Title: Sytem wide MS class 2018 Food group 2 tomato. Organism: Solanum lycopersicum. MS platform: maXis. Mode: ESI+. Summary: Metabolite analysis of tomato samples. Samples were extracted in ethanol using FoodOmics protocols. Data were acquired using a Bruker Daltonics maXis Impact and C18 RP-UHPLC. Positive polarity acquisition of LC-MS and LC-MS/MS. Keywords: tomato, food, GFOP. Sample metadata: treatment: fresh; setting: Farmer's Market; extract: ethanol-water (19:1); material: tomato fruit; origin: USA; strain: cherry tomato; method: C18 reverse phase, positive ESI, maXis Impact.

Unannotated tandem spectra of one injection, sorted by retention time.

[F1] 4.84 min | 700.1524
147.046 7
153.019 15
154.024 3
273.076 100
274.081 21
275.082 2
303.057 2
305.034 2
311.023 3
323.044 2
329.036 15
331.036 2
333.032 2
347.044 23
348.049 3
365.053 17
366.058 6
366.265 2
475.074 3
539.107 3
541.088 3
542.087 2
559.090 4
583.089 8
584.097 4
601.102 20
602.103 5
644.005 2

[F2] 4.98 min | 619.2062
125.993 3
163.060 3
287.947 5
289.943 7
291.939 5
311.944 3
329.959 5
331.954 13
333.950 5
349.967 4
351.959 7
353.957 5
373.967 4
391.980 3
393.972 21
395.966 4
411.983 4
413.977 12
415.973 13
455.989 17
457.983 6
475.993 18
477.990 41
478.987 4
540.006 100
541.012 9
558.018 36
602.018 3

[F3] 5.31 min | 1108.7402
86.098 44
116.072 100
117.073 7
136.076 53
143.118 57
171.113 16
187.146 20
211.184 19
215.139 7
216.100 7
229.155 34
244.093 10
254.149 7
272.161 11
1043.203 6
1067.454 8
1074.224 6
1078.216 8
1078.476 10
1078.728 16
1078.970 9
1079.470 7
1102.475 10
1102.725 10
1102.981 12
1103.473 6
1106.987 18
1107.238 44

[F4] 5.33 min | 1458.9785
86.098 14
116.072 14
143.118 4
171.114 4
187.147 7
215.141 4
216.099 4
229.159 10
254.150 4
272.162 7
1380.941 3
1381.247 3
1381.588 4
1413.612 3
1418.293 4
1418.613 8
1418.953 12
1419.294 12
1419.606 7
1419.965 7
1451.302 4
1451.635 4
1451.953 7
1452.649 4
1456.640 30
1456.976 74
1457.311 100
1458.976 9

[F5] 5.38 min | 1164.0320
86.098 59
87.101 7
116.072 34
136.076 16
143.119 17
154.162 4
171.112 5
187.145 8
199.181 100
200.184 20
215.143 5
216.099 4
227.176 48
228.134 4
229.156 19
244.092 5
254.154 5
272.165 8
284.199 19
341.216 5
367.230 4
369.289 5
1099.752 4
1107.494 5
1107.976 4
1134.767 4
1135.516 8
1164.031 32

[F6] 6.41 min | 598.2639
109.101 2
135.117 3
146.983 14
149.134 2
240.101 3
245.225 2
317.177 2
335.259 10
336.261 2
337.275 100
338.280 30
339.277 3
471.193 2
481.234 20
482.239 4
540.309 16
541.317 6

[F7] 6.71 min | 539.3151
67.056 2
86.097 5
109.103 3
133.102 3
146.982 100
147.985 3
164.994 5
240.102 6
263.242 3
337.276 65
338.278 18
359.258 8
483.249 46
484.252 14
502.259 2
502.335 2

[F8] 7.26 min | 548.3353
177.166 4
179.146 6
184.074 17
333.278 36
334.283 10
351.289 23
352.294 5
389.304 6
407.317 100
408.321 25
409.323 7

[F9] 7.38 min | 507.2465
124.939 15
170.981 40
227.008 10
245.018 3
325.217 9
433.211 3
461.205 15
462.204 3
479.216 3
507.247 100

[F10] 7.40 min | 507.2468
124.938 10
170.979 50
227.005 6
325.211 7
433.208 4
461.204 15
462.205 3
479.212 4
480.215 3
507.247 100

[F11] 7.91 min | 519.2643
433.153 5
519.264 100

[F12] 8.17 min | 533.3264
98.986 11
121.102 4
123.081 6
127.017 20
149.134 4
167.144 5
179.146 11
201.052 10
293.213 5
307.108 4
333.280 55
334.280 15
351.290 26
352.300 6
363.175 11
389.306 6
407.316 100
408.322 29
497.278 12
531.394 5

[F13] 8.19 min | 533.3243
95.086 4
98.986 12
121.102 5
123.082 4
127.016 24
135.118 3
149.130 3
161.133 3
167.143 4
177.164 5
179.144 21
201.057 17
277.218 8
278.214 3
305.284 4
333.280 73
334.282 23
349.281 5
351.289 27
352.296 8
363.171 4
371.294 5
389.311 6
407.317 100
408.321 24
409.317 5
497.291 3
531.379 8

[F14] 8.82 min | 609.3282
609.327 100

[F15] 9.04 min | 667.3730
539.373 10
667.371 100

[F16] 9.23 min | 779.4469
184.075 100
185.079 3
373.202 3
653.438 35
654.445 15
655.443 4
779.445 32

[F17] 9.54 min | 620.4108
125.992 5
245.937 3
269.936 5
287.950 3
289.944 5
290.927 3
291.938 4
329.958 4
331.954 10
351.962 10
352.953 3
353.958 4
371.969 3
373.965 3
393.971 19
395.968 5
411.977 4
413.977 11
415.974 13
455.988 19
457.979 3
475.992 19
477.988 35
540.007 100
541.009 11
558.016 37
559.019 5
620.409 11

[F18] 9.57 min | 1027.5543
681.339 6
682.349 3
959.570 100
960.571 63
961.581 19
962.576 6
981.570 3
1025.734 5

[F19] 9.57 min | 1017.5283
681.365 4
959.569 100
960.573 63
961.576 17

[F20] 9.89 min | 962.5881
681.347 6
682.349 2
683.357 8
684.371 2
736.535 2
737.540 1
799.536 2
962.588 100

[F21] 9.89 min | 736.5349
120.966 1
164.010 4
306.279 1
320.254 1
482.313 1
575.503 2
576.507 1
597.486 3
598.484 1
695.461 2
736.533 100

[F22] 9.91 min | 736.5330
120.966 2
164.009 4
306.282 1
320.256 1
482.307 1
575.505 3
576.508 1
597.485 3
598.489 1
695.466 2
696.465 1
736.533 100

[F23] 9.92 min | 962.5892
681.347 9
683.368 10
736.538 14
737.542 5
760.496 4
761.485 4
799.531 3
800.532 3
962.587 100

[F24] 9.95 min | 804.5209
679.456 4
736.533 100
737.536 49
738.541 11
739.532 4
758.514 3

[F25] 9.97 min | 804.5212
679.452 13
680.460 5
736.535 100
737.535 64
738.541 19
763.428 5
764.427 5

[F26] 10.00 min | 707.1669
704.618 9
705.604 5
707.166 100

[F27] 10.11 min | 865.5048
519.294 10
520.299 3
559.283 2
797.518 100
798.520 63
799.520 12
800.526 3
819.484 2
820.506 2

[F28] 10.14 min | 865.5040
519.291 13
520.298 4
559.278 2
560.290 2
797.518 100
798.437 2
798.522 63
799.529 13
800.531 3
819.504 2

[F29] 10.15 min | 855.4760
283.020 78
284.026 5
519.294 9
575.507 15
576.501 6
597.481 9
797.519 100
798.523 55
799.530 13

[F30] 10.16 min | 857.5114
203.053 5
283.021 100
284.020 9
519.296 3
575.504 21
576.505 9
597.491 4
797.518 28
798.523 17
857.519 23

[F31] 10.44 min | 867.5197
337.273 2
519.296 7
521.307 5
522.312 2
559.286 2
561.307 2
799.534 100
800.538 68
801.539 14
802.545 4
804.544 2
821.514 3
822.525 2

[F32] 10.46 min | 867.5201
519.293 5
561.300 4
745.487 3
799.534 100
800.535 57
801.541 13
802.540 4
821.508 4

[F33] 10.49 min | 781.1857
86.097 4
125.000 2
146.981 9
184.074 100
185.079 3
573.495 2
595.466 5
596.475 2
719.464 3
720.472 3
778.534 10
779.538 5
781.187 16

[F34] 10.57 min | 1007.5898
404.362 4
939.605 100
940.604 48
941.611 16

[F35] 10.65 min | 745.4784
148.998 73
208.896 5
216.923 6
342.774 5
461.212 5
465.240 11
467.259 11
489.244 9
597.489 18
598.498 9
599.509 13
600.499 5
601.516 7
619.472 37
620.476 32
621.481 22
622.490 5
742.455 9
742.995 7
743.458 30
745.475 100

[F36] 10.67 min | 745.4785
109.102 5
148.998 99
150.000 5
167.010 5
170.981 7
216.923 6
226.955 4
263.242 6
301.211 11
462.226 5
465.238 15
467.261 14
489.236 7
597.485 32
598.494 11
599.505 7
601.522 8
619.469 55
620.474 49
621.480 16
622.487 10
623.483 4
742.442 7
743.459 21
745.478 100

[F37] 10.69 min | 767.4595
170.981 11
226.953 7
323.203 6
325.213 19
467.255 10
487.215 13
489.228 11
765.443 5
765.525 6
767.459 100

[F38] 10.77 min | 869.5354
521.316 7
522.307 4
561.296 5
745.466 7
801.548 100
802.555 57
803.557 11
823.539 5
824.525 4
867.405 3

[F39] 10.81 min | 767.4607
170.984 5
226.954 4
323.199 10
325.217 13
326.212 3
465.244 4
467.248 5
487.225 11
488.222 4
489.235 13
490.240 3
765.530 5
767.461 100

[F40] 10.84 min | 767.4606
170.979 6
226.950 4
317.878 3
323.197 12
325.212 11
326.211 4
465.239 8
467.255 9
487.220 9
489.238 9
490.239 4
767.461 100

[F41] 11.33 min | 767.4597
90.977 6
158.965 4
170.981 8
226.951 9
317.877 5
323.199 11
325.212 5
465.238 5
467.251 5
487.222 7
489.237 13
490.233 5
764.174 5
767.459 100

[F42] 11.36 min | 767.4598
158.964 6
170.982 15
216.924 6
226.951 15
317.878 4
323.194 10
325.212 6
465.237 7
487.219 8
488.222 5
489.238 14
767.462 100

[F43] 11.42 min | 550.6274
216.926 7
220.956 5
298.348 5
550.629 100

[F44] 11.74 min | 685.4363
685.437 100

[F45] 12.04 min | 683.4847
90.976 4
317.877 4
368.950 3
559.514 3
615.496 100
616.499 55
617.503 9

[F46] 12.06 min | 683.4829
195.969 7
216.924 8
226.953 7
237.982 5
295.899 6
317.877 12
615.497 100
616.499 59
617.492 5

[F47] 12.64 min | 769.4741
226.955 10
295.892 4
325.214 20
467.253 8
489.241 12
490.243 5
744.493 5
745.180 4
767.462 14
769.476 100

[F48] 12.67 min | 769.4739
158.963 7
170.979 8
226.954 23
317.876 4
325.213 17
453.847 4
467.250 13
468.258 4
489.234 16
490.242 5
744.490 4
767.469 11
769.474 100

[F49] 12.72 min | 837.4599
226.954 23
325.215 6
362.928 5
467.254 6
489.229 9
767.466 8
769.474 100
770.480 55
771.486 24

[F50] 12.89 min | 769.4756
158.966 3
170.982 3
226.951 4
317.877 3
325.210 11
326.216 5
433.214 2
467.257 10
468.255 4
489.237 10
490.248 2
767.458 3
769.476 100

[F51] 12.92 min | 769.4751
158.966 2
170.978 5
211.010 1
226.949 3
325.210 16
326.212 3
433.211 3
467.254 13
468.253 4
489.238 16
490.239 4
767.461 4
769.475 100
